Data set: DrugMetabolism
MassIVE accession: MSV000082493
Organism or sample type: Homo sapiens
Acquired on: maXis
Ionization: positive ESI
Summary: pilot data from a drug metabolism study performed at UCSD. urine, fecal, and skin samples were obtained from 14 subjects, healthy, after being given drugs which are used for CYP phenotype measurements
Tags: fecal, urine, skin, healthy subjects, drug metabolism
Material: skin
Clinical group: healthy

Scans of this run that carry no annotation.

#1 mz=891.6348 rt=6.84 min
167.0585 : 21 / 175.1300 : 23 / 186.1211 : 38 / 214.1352 : 26 /
299.0590 : 24 / 302.2038 : 28 / 355.0678 : 100 / 357.0676 : 25 /
371.0971 : 25 / 445.1188 : 41 / 621.4022 : 22 / 887.6014 : 66 /
888.1077 : 54 / 888.5898 : 49

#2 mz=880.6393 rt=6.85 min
115.0772 : 22 / 117.0868 : 53 / 137.1023 : 21 / 159.1340 : 32 /
166.1231 : 23 / 175.1317 : 83 / 195.1463 : 22 / 204.1534 : 20 /
217.1041 : 56 / 233.1740 : 100 / 262.1968 : 47 / 378.2821 : 26 /
407.3127 : 22 / 433.3019 : 22

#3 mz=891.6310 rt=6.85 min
99.0764 : 30 / 157.1197 : 38 / 175.1292 : 26 / 185.1154 : 25 /
186.1225 : 29 / 244.1665 : 33 / 331.2254 : 32 / 355.0705 : 43 /
387.2343 : 29 / 503.3214 : 26 / 887.6003 : 100 / 888.0992 : 78 /
888.6061 : 76 / 889.1088 : 32

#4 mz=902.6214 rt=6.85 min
205.1543 : 4 / 215.1435 : 4 / 245.1730 : 4 / 302.2048 : 6 /
309.8072 : 5 / 679.4564 : 5 / 737.5069 : 4 / 851.0381 : 4 /
887.6718 : 4 / 899.1483 : 9 / 899.6903 : 4 / 900.1417 : 4 /
900.6492 : 7 / 902.6231 : 100

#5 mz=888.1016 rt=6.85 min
117.0894 : 35 / 215.1462 : 37 / 244.1622 : 31 / 331.2299 : 29 /
387.2386 : 24 / 445.2810 : 20 / 505.3517 : 22 / 506.3390 : 26 /
619.3994 : 19 / 677.4471 : 23 / 679.4481 : 27 / 737.4998 : 20 /
795.5445 : 27 / 888.1005 : 100

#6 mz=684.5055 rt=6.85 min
99.0744 : 15 / 108.0786 : 17 / 117.0880 : 100 / 159.1383 : 15 /
166.1250 : 13 / 175.1327 : 49 / 195.1509 : 18 / 233.1749 : 27 /
339.1068 : 27 / 366.1437 : 22 / 367.1394 : 29 / 483.3579 : 14 /
681.5660 : 40 / 682.5660 : 14

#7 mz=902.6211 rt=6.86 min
111.1168 : 2 / 157.0983 : 2 / 175.1337 : 3 / 272.1766 : 3 /
302.2048 : 2 / 476.3339 : 2 / 561.3622 : 3 / 562.3586 : 2 /
899.1199 : 3 / 899.6498 : 6 / 900.1141 : 3 / 900.1534 : 5 /
900.6403 : 12 / 902.6166 : 100

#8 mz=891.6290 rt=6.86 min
99.0750 : 24 / 101.0891 : 36 / 117.0874 : 48 / 175.1329 : 42 /
186.1205 : 24 / 214.1348 : 25 / 215.1421 : 29 / 244.1677 : 51 /
273.1865 : 22 / 389.2749 : 24 / 795.5490 : 22 / 887.5999 : 46 /
888.0974 : 100 / 888.5951 : 29

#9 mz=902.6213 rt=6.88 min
175.1300 : 2 / 273.1871 : 2 / 302.2143 : 3 / 323.2361 : 1 /
389.2750 : 2 / 466.1262 : 2 / 563.3784 : 2 / 795.5409 : 3 /
851.5762 : 2 / 899.1481 : 2 / 899.6346 : 3 / 900.1521 : 8 /
900.6491 : 8 / 902.6219 : 100

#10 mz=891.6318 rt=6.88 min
117.0877 : 35 / 157.1180 : 25 / 186.1218 : 41 / 244.1628 : 27 /
273.1890 : 24 / 301.1977 : 26 / 302.2042 : 30 / 563.3774 : 36 /
679.4572 : 40 / 737.5076 : 22 / 853.5830 : 28 / 887.5901 : 70 /
888.0991 : 100 / 888.6114 : 39

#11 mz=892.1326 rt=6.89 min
101.0908 : 42 / 117.0874 : 52 / 175.1279 : 53 / 186.1225 : 73 /
215.1447 : 44 / 233.1756 : 45 / 244.1640 : 82 / 273.1870 : 48 /
302.2077 : 49 / 331.2275 : 100 / 679.4543 : 60 / 737.5012 : 60 /
888.0954 : 53 / 888.5953 : 56

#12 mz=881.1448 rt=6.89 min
99.0773 : 41 / 101.0921 : 40 / 108.0828 : 26 / 115.0717 : 33 /
117.0865 : 72 / 137.1050 : 79 / 157.1183 : 30 / 175.1300 : 100 /
204.1545 : 24 / 217.1010 : 39 / 233.1736 : 84 / 262.1947 : 46 /
291.2141 : 29 / 349.2600 : 38

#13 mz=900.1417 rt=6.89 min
101.0941 : 47 / 115.0753 : 35 / 175.1324 : 51 / 186.1243 : 46 /
215.1396 : 88 / 244.1633 : 44 / 302.2115 : 34 / 309.2300 : 51 /
331.2153 : 35 / 445.2806 : 38 / 563.3831 : 40 / 679.4650 : 68 /
895.8420 : 35 / 900.1545 : 100

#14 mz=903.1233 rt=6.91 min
117.0878 : 2 / 175.1345 : 2 / 186.1250 : 2 / 273.1794 : 1 /
447.2885 : 1 / 621.4321 : 1 / 795.5377 : 1 / 899.6362 : 2 /
900.1434 : 8 / 900.6423 : 9 / 901.0945 : 1 / 901.1550 : 4 /
901.6182 : 12 / 903.1238 : 100

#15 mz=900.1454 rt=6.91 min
81.0620 : 12 / 157.1203 : 11 / 244.1656 : 13 / 389.2518 : 17 /
447.3005 : 15 / 505.3425 : 17 / 563.3722 : 15 / 679.4597 : 22 /
737.4958 : 17 / 853.5744 : 11 / 855.6047 : 11 / 880.5475 : 12 /
897.6727 : 14 / 900.1442 : 100

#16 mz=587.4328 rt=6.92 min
87.0382 : 38 / 99.0757 : 19 / 101.0922 : 28 / 108.0809 : 100 /
115.0716 : 34 / 117.0881 : 94 / 137.1050 : 47 / 166.1252 : 45 /
175.1317 : 99 / 176.1311 : 23 / 195.1502 : 19 / 233.1741 : 27 /
425.3080 : 20 / 558.0252 : 29

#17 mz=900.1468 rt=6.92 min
117.0913 : 24 / 186.1245 : 24 / 215.1434 : 45 / 233.1786 : 21 /
291.2168 : 26 / 445.2916 : 24 / 505.3348 : 32 / 561.3655 : 38 /
563.3770 : 35 / 679.4557 : 57 / 737.4946 : 29 / 795.5543 : 22 /
897.5798 : 26 / 900.1421 : 100

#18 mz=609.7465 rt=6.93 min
87.0357 : 8 / 99.0773 : 11 / 117.0876 : 18 / 193.7726 : 17 /
203.0980 : 8 / 231.0540 : 9 / 310.3092 : 10 / 329.1793 : 10 /
340.3131 : 8 / 357.7018 : 8 / 386.2099 : 11 / 529.4145 : 13 /
607.5955 : 10 / 609.7444 : 100

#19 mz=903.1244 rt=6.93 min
101.0916 : 1 / 157.1026 : 1 / 206.1357 : 1 / 302.2101 : 2 /
505.3377 : 2 / 563.3754 : 1 / 621.4176 : 2 / 738.5106 : 1 /
900.1430 : 9 / 900.6450 : 9 / 901.1458 : 4 / 901.3425 : 1 /
901.6149 : 3 / 903.1229 : 100

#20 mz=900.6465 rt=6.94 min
117.0866 : 29 / 175.1316 : 16 / 177.1184 : 19 / 273.1820 : 15 /
302.7040 : 23 / 389.2550 : 19 / 447.2979 : 21 / 505.3387 : 32 /
621.4244 : 16 / 679.4585 : 25 / 737.5062 : 15 / 795.5433 : 17 /
796.5450 : 19 / 900.6525 : 100

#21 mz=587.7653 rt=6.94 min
99.0756 : 19 / 101.0900 : 10 / 108.0820 : 28 / 115.0717 : 11 /
117.0873 : 100 / 157.1205 : 10 / 166.1212 : 9 / 175.1329 : 22 /
195.1498 : 11 / 204.1505 : 17 / 233.1703 : 19 / 411.3687 : 13 /
558.0121 : 31 / 586.0455 : 32

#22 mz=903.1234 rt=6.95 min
87.0365 : 1 / 99.0747 : 1 / 101.0905 : 1 / 244.1631 : 1 /
273.1873 : 1 / 505.3337 : 1 / 621.4142 : 1 / 737.4976 : 2 /
795.5357 : 1 / 853.5921 : 2 / 900.1501 : 10 / 900.6427 : 9 /
901.1490 : 6 / 903.1240 : 100

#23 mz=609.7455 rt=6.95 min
101.0888 : 8 / 108.0816 : 8 / 117.0890 : 14 / 155.0784 : 12 /
203.0947 : 9 / 213.1277 : 11 / 232.1142 : 9 / 320.1661 : 12 /
356.1866 : 8 / 357.2076 : 10 / 365.1432 : 8 / 606.4879 : 8 /
607.5689 : 8 / 609.7473 : 100

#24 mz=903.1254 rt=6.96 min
157.1182 : 2 / 186.1191 : 1 / 244.1612 : 1 / 273.1846 : 2 /
447.2935 : 1 / 563.3832 : 1 / 621.4142 : 1 / 622.4293 : 1 /
737.5061 : 1 / 900.1396 : 9 / 900.6459 : 10 / 901.1472 : 6 /
901.6221 : 2 / 903.1241 : 100

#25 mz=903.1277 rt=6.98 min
186.1221 : 4 / 233.1723 : 2 / 313.1979 : 1 / 505.3470 : 1 /
563.3837 : 2 / 621.4185 : 1 / 737.5066 : 1 / 795.5439 : 1 /
899.6278 : 1 / 900.1449 : 10 / 900.6449 : 10 / 901.1452 : 6 /
901.6124 : 2 / 903.1239 : 100

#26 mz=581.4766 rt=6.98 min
149.1302 : 5 / 167.1440 : 3 / 203.1768 : 3 / 210.1932 : 3 /
302.0238 : 4 / 309.2257 : 3 / 323.2162 : 3 / 411.3599 : 3 /
558.0096 : 3 / 578.6552 : 5 / 579.3497 : 6 / 579.4990 : 5 /
579.6655 : 3 / 581.4753 : 100

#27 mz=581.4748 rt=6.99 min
115.9660 : 3 / 157.1025 : 2 / 165.1292 : 5 / 229.0999 : 3 /
295.0194 : 2 / 337.0907 : 3 / 337.1140 : 3 / 338.1101 : 3 /
529.3416 : 3 / 549.0250 : 2 / 578.6586 : 12 / 579.4668 : 3 /
579.4976 : 6 / 581.4756 : 100

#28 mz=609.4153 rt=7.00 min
117.0859 : 11 / 155.0710 : 16 / 202.0828 : 9 / 215.1516 : 10 /
232.1059 : 11 / 291.1774 : 8 / 307.2583 : 8 / 328.1931 : 13 /
378.2733 : 8 / 495.2693 : 17 / 583.0003 : 12 / 607.3450 : 9 /
607.3826 : 21 / 609.4105 : 100

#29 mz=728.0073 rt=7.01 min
106.9590 : 10 / 233.0479 : 11 / 310.2809 : 13 / 316.0634 : 13 /
497.2753 : 13 / 685.4348 : 66 / 705.0694 : 11 / 717.0189 : 11 /
724.5033 : 10 / 725.3486 : 12 / 725.5977 : 23 / 725.8184 : 23 /
726.1596 : 20 / 728.0084 : 100

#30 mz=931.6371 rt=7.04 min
157.0876 : 5 / 206.1440 : 5 / 215.1387 : 5 / 245.1497 : 6 /
313.2079 : 6 / 411.3622 : 5 / 463.3001 : 5 / 505.3403 : 9 /
552.5115 : 6 / 735.5050 : 6 / 902.6281 : 5 / 909.6218 : 5 /
929.6622 : 18 / 931.6461 : 100

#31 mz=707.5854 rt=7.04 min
115.0685 : 3 / 117.0771 : 4 / 166.1261 : 5 / 175.1284 : 6 /
185.1142 : 3 / 233.1734 : 5 / 261.1338 : 3 / 293.3356 : 3 /
365.1364 : 100 / 365.2157 : 3 / 366.1372 : 21 / 539.2513 : 3 /
704.5070 : 3 / 707.5839 : 34

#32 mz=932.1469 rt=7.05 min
157.1015 : 7 / 204.1469 : 7 / 235.1574 : 8 / 418.2844 : 6 /
679.4585 : 6 / 910.2805 : 9 / 928.6614 : 7 / 929.1576 : 30 /
929.6158 : 8 / 929.6642 : 20 / 930.1526 : 7 / 930.2172 : 8 /
930.6320 : 68 / 932.1475 : 100

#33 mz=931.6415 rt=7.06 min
115.0706 : 5 / 117.0851 : 4 / 163.1459 : 3 / 206.1373 : 3 /
215.1427 : 4 / 253.1821 : 4 / 290.1500 : 3 / 372.0975 : 3 /
562.3652 : 3 / 644.4640 : 3 / 928.6635 : 3 / 929.1785 : 7 /
929.6694 : 12 / 931.6430 : 100

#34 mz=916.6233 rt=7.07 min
101.0905 : 16 / 156.0937 : 15 / 157.1215 : 18 / 175.1294 : 34 /
177.1151 : 16 / 186.1264 : 25 / 215.1455 : 30 / 360.2493 : 18 /
563.3839 : 19 / 621.4201 : 19 / 677.4509 : 16 / 793.5513 : 19 /
795.5392 : 22 / 916.6183 : 100

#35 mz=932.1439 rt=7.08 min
186.1269 : 5 / 273.1880 : 3 / 302.2135 : 2 / 322.7285 : 3 /
360.0729 : 3 / 679.4608 : 3 / 720.4858 : 2 / 826.9713 : 2 /
928.1605 : 2 / 929.1710 : 12 / 929.6628 : 14 / 930.1626 : 14 /
930.6379 : 33 / 932.1469 : 100

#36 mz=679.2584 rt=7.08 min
207.0689 : 2 / 283.2600 : 3 / 336.9905 : 2 / 337.1070 : 41 /
338.1067 : 12 / 339.0912 : 3 / 365.1366 : 100 / 366.1398 : 22 /
367.1394 : 4 / 444.2136 : 2 / 652.3557 : 3

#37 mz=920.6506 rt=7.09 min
115.0711 : 42 / 157.1193 : 34 / 175.1315 : 45 / 186.1243 : 61 /
244.1643 : 62 / 273.1869 : 75 / 621.4176 : 38 / 679.4697 : 46 /
737.5038 : 37 / 795.5473 : 47 / 916.6202 : 61 / 917.1191 : 100 /
917.6250 : 72 / 918.1404 : 37

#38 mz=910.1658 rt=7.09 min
87.0411 : 19 / 99.0788 : 21 / 115.0718 : 31 / 117.0869 : 63 /
137.1014 : 28 / 157.1178 : 28 / 159.1344 : 25 / 166.1248 : 40 /
175.1293 : 100 / 195.1472 : 23 / 204.1526 : 19 / 233.1747 : 87 /
262.1956 : 43 / 291.2172 : 29

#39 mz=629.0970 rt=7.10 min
108.0830 : 13 / 175.1326 : 17 / 203.0888 : 15 / 233.1353 : 12 /
251.0731 : 10 / 262.1298 : 12 / 267.8398 : 10 / 331.2222 : 10 /
357.2026 : 21 / 447.3466 : 13 / 571.4269 : 13 / 626.0482 : 10 /
627.5346 : 12 / 629.0933 : 100

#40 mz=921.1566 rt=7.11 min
117.0865 : 95 / 157.1026 : 55 / 157.1225 : 49 / 175.1315 : 70 /
186.1240 : 55 / 233.1745 : 75 / 244.1652 : 100 / 273.1868 : 97 /
302.2079 : 82 / 360.2463 : 53 / 795.5471 : 54 / 916.6238 : 50 /
917.1208 : 73 / 917.6157 : 52

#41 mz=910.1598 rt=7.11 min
108.0789 : 21 / 115.0678 : 24 / 117.0868 : 54 / 166.1263 : 60 /
175.1306 : 100 / 204.1552 : 33 / 233.1750 : 68 / 234.1772 : 25 /
262.1990 : 34 / 291.2141 : 55 / 320.2443 : 30 / 349.2567 : 27 /
541.3810 : 22 / 716.5310 : 20

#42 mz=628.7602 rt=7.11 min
81.0220 : 11 / 108.0798 : 17 / 155.0799 : 10 / 213.1169 : 10 /
232.1191 : 12 / 232.7983 : 13 / 261.1266 : 10 / 325.2081 : 11 /
357.2279 : 18 / 447.2862 : 10 / 585.3466 : 11 / 625.5029 : 22 /
626.7735 : 10 / 628.7599 : 100

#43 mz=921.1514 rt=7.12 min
157.1171 : 46 / 175.1304 : 63 / 186.1224 : 68 / 215.1448 : 67 /
233.1739 : 65 / 244.1672 : 72 / 273.1851 : 100 / 302.2070 : 71 /
331.2278 : 54 / 621.4196 : 63 / 679.4644 : 48 / 795.5474 : 48 /
853.5810 : 48 / 917.1177 : 73

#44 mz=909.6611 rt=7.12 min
99.0761 : 27 / 108.0821 : 18 / 117.0870 : 54 / 137.1044 : 22 /
175.1312 : 94 / 195.1485 : 28 / 204.1522 : 18 / 215.1597 : 14 /
233.1747 : 100 / 262.1949 : 39 / 291.2195 : 25 / 300.2237 : 16 /
350.2650 : 14 / 367.2844 : 13

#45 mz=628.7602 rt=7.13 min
108.0813 : 10 / 117.0898 : 10 / 155.0877 : 10 / 177.0542 : 7 /
207.7826 : 9 / 232.1161 : 13 / 247.8286 : 9 / 249.0559 : 9 /
262.1292 : 8 / 283.2672 : 8 / 625.0338 : 10 / 625.4935 : 11 /
626.5157 : 8 / 628.7613 : 100

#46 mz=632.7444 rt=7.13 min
137.1002 : 12 / 175.1323 : 13 / 206.1452 : 13 / 290.1503 : 17 /
308.2112 : 12 / 505.3326 : 14 / 563.3804 : 18 / 628.7651 : 25 /
629.0949 : 100 / 629.4313 : 95 / 629.7625 : 39 / 630.0953 : 12 /
630.4210 : 14 / 632.7445 : 39

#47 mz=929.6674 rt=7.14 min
175.1270 : 47 / 176.1383 : 23 / 186.1211 : 37 / 215.1576 : 22 /
331.2254 : 27 / 447.2965 : 38 / 505.3352 : 42 / 563.3914 : 40 /
680.4813 : 24 / 795.5437 : 36 / 853.5796 : 28 / 911.6248 : 21 /
920.6498 : 37 / 929.6718 : 100

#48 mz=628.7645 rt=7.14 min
87.0407 : 12 / 108.0803 : 12 / 117.0882 : 16 / 137.1078 : 9 /
215.1400 : 17 / 232.7974 : 11 / 233.1774 : 11 / 261.1287 : 11 /
283.2606 : 12 / 319.1718 : 10 / 357.1993 : 10 / 505.3349 : 10 /
625.5031 : 13 / 628.7607 : 100

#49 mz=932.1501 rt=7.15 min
215.1484 : 3 / 331.2091 : 1 / 389.2515 : 1 / 447.2984 : 1 /
505.3287 : 2 / 679.4620 : 3 / 680.4533 : 1 / 737.5014 : 1 /
795.5435 : 2 / 929.1668 : 8 / 929.6656 : 11 / 930.1664 : 8 /
930.6349 : 5 / 932.1452 : 100

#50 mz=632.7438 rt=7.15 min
99.0751 : 11 / 117.0877 : 12 / 193.7746 : 12 / 232.1122 : 19 /
233.1132 : 13 / 309.1052 : 11 / 481.2289 : 11 / 505.3440 : 11 /
595.3037 : 11 / 628.7480 : 14 / 629.0955 : 100 / 629.4266 : 95 /
629.7643 : 70 / 630.4328 : 15

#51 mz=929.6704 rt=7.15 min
117.0888 : 41 / 175.1349 : 40 / 197.1093 : 28 / 366.7854 : 24 /
389.2609 : 24 / 505.3427 : 59 / 679.4727 : 35 / 680.4730 : 28 /
737.5065 : 30 / 835.5759 : 20 / 853.5869 : 40 / 911.6253 : 23 /
924.2164 : 23 / 929.6655 : 100

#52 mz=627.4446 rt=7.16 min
81.0647 : 6 / 108.0830 : 13 / 117.0866 : 7 / 155.0753 : 6 /
186.1213 : 8 / 193.7690 : 11 / 232.1170 : 15 / 292.1588 : 6 /
313.7045 : 9 / 358.2031 : 8 / 385.2120 : 7 / 623.0327 : 7 /
624.0350 : 100 / 625.0331 : 21

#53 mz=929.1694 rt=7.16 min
117.0875 : 26 / 215.1475 : 14 / 233.1772 : 13 / 371.2415 : 10 /
505.3340 : 10 / 551.4915 : 12 / 563.3712 : 16 / 679.4717 : 20 /
680.4555 : 10 / 795.5433 : 12 / 796.5508 : 11 / 853.5817 : 29 /
921.1426 : 12 / 929.1619 : 100

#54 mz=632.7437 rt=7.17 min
99.0750 : 11 / 174.0659 : 8 / 203.0899 : 10 / 283.2639 : 15 /
352.3188 : 26 / 363.1329 : 7 / 564.3947 : 8 / 628.7590 : 7 /
629.0967 : 100 / 629.4258 : 70 / 629.7625 : 41 / 630.1017 : 11 /
630.9578 : 7 / 632.7448 : 43

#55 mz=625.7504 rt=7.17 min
287.9486 : 2 / 393.9689 : 4 / 413.9772 : 3 / 475.9918 : 3 /
477.9913 : 4 / 540.0063 : 8 / 541.0104 : 3 / 558.0182 : 3 /
622.0292 : 100 / 623.0316 : 77 / 624.0327 : 14

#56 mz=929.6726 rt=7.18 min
117.0881 : 43 / 215.1449 : 50 / 233.1833 : 39 / 244.1691 : 34 /
302.2111 : 30 / 447.2932 : 49 / 505.3399 : 43 / 563.3715 : 35 /
621.4169 : 78 / 622.4200 : 33 / 679.4591 : 43 / 737.4918 : 32 /
854.5937 : 32 / 929.6680 : 100

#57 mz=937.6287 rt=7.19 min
99.0740 : 15 / 101.0920 : 14 / 117.0890 : 25 / 137.1001 : 15 /
166.1228 : 11 / 175.1308 : 25 / 195.1497 : 17 / 233.1693 : 14 /
329.2343 : 16 / 541.3782 : 14 / 933.1530 : 100 / 933.6534 : 91 /
934.1108 : 11 / 934.1536 : 34

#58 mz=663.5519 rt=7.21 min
246.1452 : 7 / 291.0171 : 10 / 323.1851 : 7 / 415.0683 : 7 /
440.2146 : 9 / 495.2626 : 16 / 496.2604 : 9 / 551.3276 : 16 /
552.3452 : 9 / 607.3928 : 27 / 608.3906 : 9 / 620.0742 : 9 /
632.7454 : 9 / 663.5515 : 100

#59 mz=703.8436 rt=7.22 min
115.0667 : 6 / 175.1285 : 43 / 176.1369 : 8 / 253.1165 : 5 /
330.9126 : 8 / 365.1354 : 100 / 366.1413 : 13 / 393.8449 : 5 /
423.2271 : 8 / 425.3157 : 6 / 465.0846 : 6 / 680.9797 : 7 /
700.6541 : 6 / 701.4225 : 6

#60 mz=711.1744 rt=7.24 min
81.0229 : 12 / 108.0818 : 26 / 195.1469 : 17 / 233.1704 : 14 /
311.8947 : 13 / 331.2058 : 12 / 331.2266 : 14 / 365.1366 : 100 /
366.1398 : 76 / 486.3578 : 11 / 707.5986 : 18 / 708.5923 : 22 /
709.5496 : 10 / 709.5782 : 10

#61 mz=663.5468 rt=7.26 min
338.1057 : 8 / 359.3014 : 7 / 365.1999 : 7 / 384.1465 : 7 /
391.3061 : 12 / 435.9571 : 6 / 495.1989 : 6 / 495.2678 : 16 /
539.2452 : 7 / 542.0724 : 7 / 551.3397 : 19 / 607.3918 : 17 /
608.3965 : 11 / 663.5558 : 100

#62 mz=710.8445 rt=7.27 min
108.0827 : 10 / 117.0863 : 19 / 137.1039 : 7 / 166.1228 : 12 /
175.1270 : 11 / 195.1507 : 7 / 215.1526 : 13 / 233.1736 : 13 /
279.2103 : 7 / 365.1342 : 100 / 366.1372 : 35 / 367.1386 : 7 /
679.4562 : 8 / 707.5825 : 13

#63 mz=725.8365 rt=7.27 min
175.1295 : 30 / 259.8457 : 12 / 495.2686 : 23 / 551.3367 : 28 /
563.3821 : 16 / 607.3875 : 13 / 608.3951 : 44 / 663.4482 : 66 /
664.4570 : 65 / 685.4210 : 16 / 686.4355 : 14 / 722.3861 : 16 /
724.1814 : 14 / 725.8278 : 100

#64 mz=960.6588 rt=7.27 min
115.0651 : 6 / 117.0779 : 6 / 121.0235 : 6 / 214.1382 : 6 /
243.1533 : 8 / 262.1984 : 8 / 301.2980 : 6 / 365.2328 : 9 /
543.2509 : 7 / 566.4020 : 6 / 639.7732 : 6 / 958.1846 : 9 /
958.6929 : 13 / 960.6630 : 100

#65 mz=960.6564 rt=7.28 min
115.0635 : 11 / 157.1181 : 16 / 202.0847 : 15 / 251.1022 : 11 /
296.0113 : 18 / 349.0205 : 12 / 550.4097 : 13 / 803.2229 : 11 /
832.0708 : 15 / 925.6608 : 15 / 957.1880 : 14 / 958.1736 : 27 /
958.6888 : 27 / 960.6564 : 100

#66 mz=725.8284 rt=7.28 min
288.9754 : 12 / 328.1789 : 17 / 337.1066 : 15 / 439.1982 : 16 /
495.2627 : 14 / 551.3323 : 21 / 607.3861 : 41 / 608.3867 : 23 /
663.4537 : 34 / 664.4343 : 19 / 664.4698 : 24 / 665.4577 : 22 /
685.4311 : 34 / 725.8328 : 100

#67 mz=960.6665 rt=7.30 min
99.0792 : 9 / 215.1393 : 5 / 244.1743 : 5 / 273.2004 : 4 /
287.0045 : 4 / 287.0596 : 4 / 322.2114 : 4 / 370.2572 : 4 /
727.0192 : 5 / 737.5276 : 5 / 796.5369 : 4 / 958.1922 : 9 /
958.6920 : 9 / 960.6644 : 100

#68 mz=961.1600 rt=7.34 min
89.0533 : 4 / 355.0722 : 4 / 360.2405 : 4 / 563.3708 : 2 /
621.4278 : 6 / 795.5435 : 4 / 869.6029 : 3 / 958.1863 : 6 /
958.6589 : 3 / 958.7080 : 5 / 959.1972 : 3 / 959.2559 : 2 /
959.6580 : 23 / 961.1703 : 100

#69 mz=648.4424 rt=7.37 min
108.0809 : 3 / 117.0861 : 4 / 146.9685 : 2 / 207.0385 : 2 /
232.1131 : 2 / 247.8305 : 3 / 267.1777 : 3 / 337.1042 : 100 /
338.1024 : 5 / 495.3170 : 2 / 542.7365 : 3 / 621.4229 : 3 /
646.4484 : 3 / 648.4399 : 46

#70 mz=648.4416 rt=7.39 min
118.0910 : 2 / 173.1095 : 3 / 174.0709 : 3 / 175.1315 : 3 /
186.1251 : 4 / 228.8175 : 2 / 240.1207 : 2 / 286.8616 : 2 /
337.1062 : 100 / 338.1068 : 16 / 409.2622 : 3 / 447.2892 : 3 /
505.3430 : 3 / 648.4423 : 65

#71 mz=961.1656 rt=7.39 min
165.1656 : 3 / 232.1100 : 2 / 505.3187 : 2 / 514.8870 : 2 /
679.4678 : 3 / 737.5217 : 2 / 795.5441 : 4 / 836.6029 : 2 /
853.5757 : 2 / 958.1881 : 8 / 958.6857 : 9 / 959.1754 : 3 /
959.6474 : 6 / 961.1630 : 100

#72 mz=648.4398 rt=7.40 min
99.0755 : 2 / 117.0877 : 4 / 175.1315 : 3 / 186.1257 : 3 /
233.1697 : 4 / 286.8480 : 3 / 305.8636 : 3 / 337.1038 : 100 /
338.1065 : 17 / 438.7896 : 3 / 505.3270 : 2 / 587.5386 : 2 /
645.5735 : 3 / 648.4422 : 54

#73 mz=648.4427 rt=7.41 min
175.1286 : 3 / 186.1196 : 2 / 206.1357 : 2 / 233.1790 : 2 /
311.8846 : 2 / 337.1044 : 100 / 338.1050 : 11 / 409.2695 : 2 /
648.4400 : 69

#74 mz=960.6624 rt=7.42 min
233.1824 : 2 / 267.0026 : 1 / 447.2924 : 2 / 470.3129 : 2 /
505.3406 : 1 / 679.4706 : 2 / 737.3550 : 2 / 737.5280 : 2 /
795.5450 : 2 / 796.5467 : 2 / 958.0094 : 1 / 958.1968 : 4 /
958.7132 : 2 / 960.6647 : 100

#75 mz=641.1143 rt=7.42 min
117.0872 : 47 / 175.1321 : 38 / 186.1256 : 34 / 247.8283 : 100 /
267.1747 : 38 / 273.1867 : 37 / 325.1974 : 39 / 337.1082 : 59 /
351.2258 : 53 / 380.2412 : 53 / 409.2693 : 90 / 409.7661 : 42 /
467.3098 : 56 / 496.3231 : 37

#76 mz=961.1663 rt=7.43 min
316.1984 : 1 / 322.7254 : 1 / 337.1090 : 2 / 367.1199 : 1 /
476.7157 : 1 / 605.2186 : 1 / 622.4371 : 1 / 679.4819 : 2 /
737.5078 : 1 / 842.5469 : 1 / 958.6910 : 5 / 959.1708 : 3 /
959.6580 : 2 / 961.1673 : 100

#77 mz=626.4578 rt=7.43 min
99.0752 : 6 / 108.0836 : 5 / 115.0710 : 4 / 117.0870 : 8 /
157.1210 : 4 / 175.1290 : 14 / 233.1766 : 4 / 245.9371 : 6 /
247.9297 : 7 / 393.9790 : 5 / 541.0163 : 6 / 542.0107 : 4 /
623.0327 : 100 / 624.0348 : 25
